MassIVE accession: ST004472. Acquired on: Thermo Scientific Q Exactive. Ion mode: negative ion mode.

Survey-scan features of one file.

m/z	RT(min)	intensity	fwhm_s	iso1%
242.078	9.64	2.8e4	5	-
154.941	9.64	1.9e4	3	-
94.952	9.64	1.7e4	3	-
199.007	9.64	1.5e4	4	-
131.035	9.65	3.5e4	8	-
258.055	9.65	2.0e4	10	-
226.083	9.65	1.7e4	6	-
165.019	9.65	8.4e4	7	-
518.101	9.65	3.6e4	7	-
328.022	9.65	2.7e4	5	-
95.010	9.65	2.4e4	37	-
197.020	9.65	1.8e4	80	-
184.968	9.65	1.7e4	38	-
196.983	9.67	1.7e4	64	-
171.066	9.67	4.5e4	9	-
227.067	9.68	6.3e4	9	-
115.920	9.68	6.0e4	13	-
161.913	9.69	1.0e5	10	-
292.061	9.69	4.4e4	6	-
237.952	9.69	2.6e4	9	-
238.912	9.69	2.2e4	10	-
192.911	9.69	1.9e4	9	-
201.906	9.69	7.3e4	15	-
136.891	9.69	6.5e4	8	-
118.927	9.69	5.8e4	15	-
195.905	9.69	5.7e4	10	-
135.894	9.69	3.4e4	7	-
272.883	9.69	2.5e4	10	-
100.926	9.69	2.5e4	15	-
156.921	9.70	1.9e4	9	-
316.890	9.71	2.7e4	8	-
94.951	9.71	2.4e4	23	-
139.999	9.71	2.2e4	6	-
114.934	9.71	1.0e5	15	-
185.963	9.71	3.3e4	74	-
220.913	9.71	2.4e4	11	-
223.888	9.71	1.8e4	13	-
187.097	9.72	9.5e4	7	15
116.888	9.73	2.9e4	11	-
154.939	9.73	2.5e4	33	-
160.935	9.73	3.9e4	13	-
155.064	9.75	2.3e4	17	-
159.939	9.75	3.3e4	19	-
178.903	9.75	1.6e4	9	-
121.072	9.80	2.0e4	13	-
116.889	9.80	1.7e4	6	-
206.949	9.83	2.7e4	68	-
228.931	9.83	7.4e4	93	-
182.988	9.83	4.0e4	56	-
178.934	9.83	1.8e4	64	-
141.071	9.84	1.1e5	11	-
294.903	9.84	2.5e4	75	-
310.877	9.84	1.8e4	61	-
180.926	9.86	2.7e4	61	-
204.913	9.86	5.3e4	75	-
244.905	9.86	3.0e4	73	-
334.896	9.87	1.6e4	67	-
197.097	9.88	1.8e4	78	-
140.962	9.90	8.8e4	3	-
94.951	9.90	2.0e4	28	-
272.921	9.90	1.6e4	60	-
119.059	9.91	2.2e4	7	-
95.010	9.92	2.0e4	25	-
124.007	9.94	4.6e4	7	-
162.960	9.95	8.6e4	94	-
119.058	9.96	2.4e4	19	-
246.898	9.97	1.8e4	53	-
307.024	10.00	4.7e4	8	-
94.951	10.01	1.8e4	7	-
120.987	10.01	1.9e4	16	-
146.910	10.03	4.2e4	4	-
247.937	10.03	3.0e4	77	-
133.014	10.03	1.8e4	51	-
313.909	10.03	3.1e4	73	-
121.073	10.03	1.9e4	7	-
289.890	10.04	3.2e4	77	-
119.059	10.07	2.3e4	6	-
225.911	10.08	3.0e4	66	-
188.905	10.09	2.2e4	53	-
141.069	10.09	6.1e4	2	-
146.908	10.09	5.1e4	8	-
118.975	10.09	2.2e4	22	-
154.940	10.09	2.1e4	29	-
140.964	10.11	7.1e4	3	-
146.910	10.12	5.1e4	2	-
188.939	10.13	7.8e4	76	-
320.047	10.13	3.0e4	47	-
119.058	10.13	2.1e4	13	-
155.063	10.13	2.0e4	18	-
95.010	10.14	1.8e4	18	-
156.965	10.15	1.7e4	85	-
114.936	10.15	1.8e4	48	-
227.038	10.16	1.9e4	11	-
159.009	10.17	2.2e4	63	-
183.983	10.20	6.0e4	95	-
146.908	10.21	5.4e4	6	-
141.066	10.21	2.1e4	90	-
87.020	10.24	1.1e5	44	-
146.910	10.24	3.5e4	2	-
141.070	10.25	9.3e4	4	-
